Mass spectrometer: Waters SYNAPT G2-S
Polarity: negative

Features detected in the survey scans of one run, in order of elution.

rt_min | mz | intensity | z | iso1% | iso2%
4.48 | 194.045 | 9.1e2 | - | - | -
4.48 | 656.297 | 6.9e2 | 2 | 60 | -
4.48 | 261.113 | 6.7e2 | - | - | -
4.48 | 150.055 | 6.0e2 | - | - | -
4.48 | 461.206 | 5.2e2 | - | - | -
4.48 | 352.825 | 4.2e2 | - | - | -
4.48 | 323.080 | 3.5e2 | - | - | -
4.48 | 388.207 | 3.0e2 | - | - | -
4.50 | 230.139 | 1.5e3 | - | - | -
4.50 | 283.119 | 1.2e3 | - | - | -
4.50 | 241.144 | 1.1e3 | - | - | -
4.50 | 285.170 | 5.7e2 | - | - | -
4.50 | 514.077 | 4.5e2 | - | - | -
4.50 | 273.985 | 4.2e2 | - | - | -
4.50 | 206.028 | 3.4e2 | - | - | -
4.50 | 297.171 | 3.1e2 | - | - | -
4.51 | 273.171 | 1.5e3 | 1 | 27 | -
4.51 | 373.150 | 6.6e2 | - | - | -
4.51 | 299.186 | 3.0e2 | - | - | -
4.51 | 155.016 | 2.9e2 | - | - | -
4.53 | 216.909 | 3.1e3 | - | - | -
4.53 | 237.125 | 9.9e2 | - | - | -
4.53 | 399.085 | 6.4e2 | - | - | -
4.53 | 218.905 | 4.2e2 | - | - | -
4.53 | 593.024 | 4.1e2 | - | - | -
4.53 | 177.001 | 3.2e2 | - | - | -
4.55 | 336.143 | 2.8e3 | - | - | -
4.55 | 473.073 | 2.6e3 | 1 | 22 | -
4.55 | 260.096 | 2.0e3 | 1 | 21 | -
4.55 | 243.124 | 1.5e3 | 1 | 14 | -
4.55 | 297.040 | 1.4e3 | - | - | -
4.55 | 508.055 | 1.1e3 | - | - | -
4.55 | 155.107 | 1.0e3 | - | - | -
4.55 | 567.080 | 1.0e3 | - | - | -
4.55 | 450.077 | 7.4e2 | - | - | -
4.55 | 398.114 | 7.4e2 | - | - | -
4.55 | 188.986 | 6.5e2 | - | - | -
4.55 | 336.858 | 5.5e2 | - | - | -
4.55 | 201.113 | 5.4e2 | - | - | -
4.55 | 212.047 | 3.2e2 | - | - | -
4.55 | 456.809 | 3.0e2 | - | - | -
4.56 | 387.166 | 3.9e3 | - | - | -
4.56 | 198.113 | 2.9e3 | - | - | -
4.56 | 673.236 | 1.8e3 | - | - | -
4.56 | 404.079 | 1.5e3 | - | - | -
4.56 | 368.081 | 1.5e3 | - | - | -
4.56 | 502.038 | 1.4e3 | - | - | -
4.56 | 262.112 | 1.4e3 | - | - | -
4.56 | 433.114 | 9.3e2 | - | - | -
4.56 | 419.034 | 7.4e2 | - | - | -
4.56 | 357.119 | 5.8e2 | - | - | -
4.56 | 509.225 | 4.4e2 | - | - | -
4.56 | 257.082 | 3.9e2 | - | - | -
4.56 | 212.093 | 3.8e2 | - | - | -
4.56 | 426.164 | 3.5e2 | - | - | -
4.56 | 635.036 | 3.4e2 | - | - | -
4.56 | 413.078 | 3.2e2 | - | - | -
4.58 | 255.066 | 3.3e3 | 1 | 14 | -
4.58 | 431.193 | 1.9e3 | 1 | 28 | -
4.58 | 551.272 | 1.6e3 | - | - | -
4.58 | 171.102 | 1.5e3 | - | - | -
4.58 | 403.160 | 1.1e3 | - | - | -
4.58 | 330.842 | 9.5e2 | - | - | -
4.58 | 525.036 | 7.2e2 | - | - | -
4.58 | 292.002 | 5.3e2 | - | - | -
4.58 | 449.201 | 5.1e2 | - | - | -
4.58 | 378.158 | 3.5e2 | - | - | -
4.58 | 232.997 | 3.0e2 | - | - | -
4.61 | 383.172 | 3.0e3 | 1 | 20 | -
4.61 | 505.100 | 3.0e3 | 1 | 25 | -
4.61 | 142.123 | 2.5e3 | - | - | -
4.61 | 509.149 | 1.4e3 | - | - | -
4.61 | 329.068 | 1.2e3 | - | - | -
4.61 | 286.038 | 9.5e2 | - | - | -
4.61 | 319.140 | 8.8e2 | - | - | -
4.61 | 508.224 | 6.4e2 | - | - | -
4.61 | 267.123 | 6.0e2 | - | - | -
4.61 | 695.182 | 5.5e2 | - | - | -
4.61 | 248.989 | 3.9e2 | - | - | -
4.61 | 399.166 | 3.9e2 | - | - | -
4.61 | 360.148 | 3.5e2 | - | - | -
4.61 | 404.171 | 2.9e2 | - | - | -
4.63 | 435.224 | 3.0e3 | 1 | 29 | -
4.63 | 254.102 | 1.5e3 | - | - | -
4.63 | 316.072 | 9.4e2 | - | - | -
4.63 | 419.997 | 9.0e2 | - | - | -
4.63 | 542.111 | 8.9e2 | - | - | -
4.63 | 533.192 | 7.3e2 | - | - | -
4.63 | 411.192 | 7.0e2 | - | - | -
4.63 | 337.021 | 6.9e2 | - | - | -
4.63 | 368.035 | 6.7e2 | - | - | -
4.63 | 247.839 | 5.8e2 | - | - | -
4.63 | 292.997 | 5.2e2 | - | - | -
4.63 | 603.073 | 4.0e2 | - | - | -
4.64 | 395.166 | 2.2e3 | 1 | 22 | -
4.64 | 553.109 | 6.3e2 | - | - | -
4.64 | 405.214 | 3.5e2 | - | - | -
4.64 | 270.830 | 3.4e2 | - | - | -
4.66 | 254.140 | 2.1e3 | 1 | 15 | -
4.66 | 285.171 | 9.7e2 | - | - | -
4.66 | 465.199 | 8.9e2 | - | - | -
4.66 | 223.040 | 8.6e2 | - | - | -
4.66 | 209.060 | 6.3e2 | - | - | -
4.66 | 379.144 | 3.1e2 | - | - | -
4.66 | 359.172 | 2.9e2 | - | - | -
4.68 | 336.026 | 2.0e3 | - | - | -
4.68 | 433.209 | 1.4e3 | - | - | -
4.70 | 419.099 | 2.0e3 | 1 | 29 | -
4.70 | 219.139 | 1.4e3 | - | - | -
4.70 | 383.080 | 6.8e2 | - | - | -
4.70 | 419.136 | 4.2e2 | - | - | -
4.70 | 165.092 | 3.8e2 | - | - | -
4.70 | 179.072 | 3.4e2 | - | - | -
4.70 | 299.188 | 3.0e2 | - | - | -
4.71 | 263.129 | 4.7e3 | 1 | 19 | -
4.71 | 514.235 | 1.8e3 | 1 | 37 | -
4.71 | 661.147 | 1.1e3 | 1 | 44 | -
4.71 | 612.204 | 6.4e2 | - | - | -
4.71 | 683.128 | 5.3e2 | - | - | -
4.71 | 331.117 | 4.3e2 | - | - | -
4.71 | 385.115 | 3.0e2 | - | - | -
4.73 | 243.102 | 1.7e3 | 1 | 19 | -
4.73 | 282.135 | 1.4e3 | 1 | 19 | -
4.73 | 199.098 | 1.3e3 | - | - | -
4.73 | 389.145 | 1.1e3 | 1 | 28 | -
4.73 | 224.047 | 9.6e2 | - | - | -
4.73 | 247.059 | 8.9e2 | - | - | -
4.73 | 381.063 | 7.5e2 | - | - | -
4.73 | 137.097 | 5.8e2 | - | - | -
4.73 | 217.123 | 5.7e2 | - | - | -
4.73 | 201.113 | 5.0e2 | - | - | -
4.73 | 329.101 | 4.3e2 | - | - | -
4.73 | 213.113 | 3.9e2 | - | - | -
4.73 | 181.087 | 3.5e2 | - | - | -
4.73 | 245.140 | 3.1e2 | - | - | -
4.75 | 387.203 | 3.7e3 | 1 | 23 | -
4.75 | 361.150 | 3.5e3 | 1 | 24 | -
4.75 | 383.172 | 1.7e3 | - | - | -
4.75 | 475.089 | 8.2e2 | - | - | -
4.75 | 238.108 | 7.5e2 | - | - | -
4.75 | 184.098 | 7.0e2 | - | - | -
4.75 | 525.273 | 3.8e2 | - | - | -
4.76 | 363.166 | 1.6e3 | - | - | -
4.76 | 292.006 | 4.2e2 | - | - | -
4.76 | 577.121 | 3.8e2 | - | - | -
4.76 | 252.043 | 3.4e2 | - | - | -
4.79 | 447.130 | 1.9e3 | 1 | 21 | -
4.79 | 452.958 | 1.6e3 | 1 | 20 | -
4.79 | 336.008 | 1.6e3 | - | - | -
4.79 | 198.113 | 1.6e3 | - | - | -
4.79 | 265.144 | 9.6e2 | - | - | -
4.79 | 405.178 | 7.0e2 | - | - | -
4.79 | 375.168 | 3.3e2 | - | - | -
4.81 | 385.187 | 2.0e3 | 1 | 22 | -
4.81 | 361.188 | 1.6e3 | 1 | 12 | -
4.81 | 253.145 | 4.4e2 | - | - | -
4.81 | 352.021 | 3.9e2 | - | - | -
4.81 | 208.052 | 3.7e2 | - | - | -
4.81 | 136.922 | 3.2e2 | - | - | -
4.81 | 431.228 | 3.1e2 | - | - | -
4.81 | 193.035 | 2.9e2 | - | - | -
4.83 | 347.171 | 2.7e3 | 1 | 18 | -
4.83 | 377.197 | 1.8e3 | 1 | 35 | -
4.83 | 195.045 | 7.3e2 | - | - | -
4.83 | 337.124 | 5.9e2 | - | - | -
4.83 | 271.155 | 3.4e2 | - | - | -
4.83 | 463.184 | 3.4e2 | - | - | -
4.84 | 359.118 | 1.7e3 | - | - | -
4.84 | 586.128 | 1.5e3 | - | - | -
4.84 | 285.077 | 1.1e3 | - | - | -
4.84 | 209.061 | 7.8e2 | - | - | -
4.84 | 473.147 | 6.4e2 | - | - | -
4.84 | 316.123 | 4.4e2 | - | - | -
4.84 | 196.054 | 3.0e2 | - | - | -
4.86 | 186.113 | 2.6e3 | - | - | -
4.86 | 321.156 | 9.8e2 | - | - | -
4.86 | 421.115 | 5.1e2 | - | - | -
4.86 | 290.107 | 4.3e2 | - | - | -
4.86 | 335.123 | 3.6e2 | - | - | -
4.86 | 459.092 | 3.2e2 | - | - | -
4.86 | 405.213 | 3.0e2 | - | - | -
4.88 | 351.018 | 1.8e3 | - | - | -
4.88 | 255.057 | 1.6e3 | - | - | -
4.88 | 284.151 | 7.9e2 | - | - | -
4.88 | 457.153 | 6.8e2 | - | - | -
4.88 | 384.024 | 5.3e2 | - | - | -
4.88 | 347.208 | 4.2e2 | - | - | -
4.90 | 441.175 | 3.6e3 | 1 | 32 | -
4.90 | 456.158 | 2.3e3 | - | - | -
4.90 | 365.033 | 1.9e3 | 1 | 17 | -
4.90 | 471.157 | 9.5e2 | - | - | -
4.90 | 439.162 | 8.5e2 | - | - | -
4.90 | 524.069 | 8.0e2 | - | - | -
4.90 | 210.077 | 7.2e2 | - | - | -
4.90 | 553.158 | 6.8e2 | - | - | -
4.90 | 531.176 | 6.8e2 | 1 | 37 | -
4.90 | 411.167 | 6.4e2 | - | - | -
4.90 | 257.176 | 5.6e2 | - | - | -
4.90 | 242.139 | 5.6e2 | - | - | -
4.90 | 113.024 | 5.3e2 | - | - | -
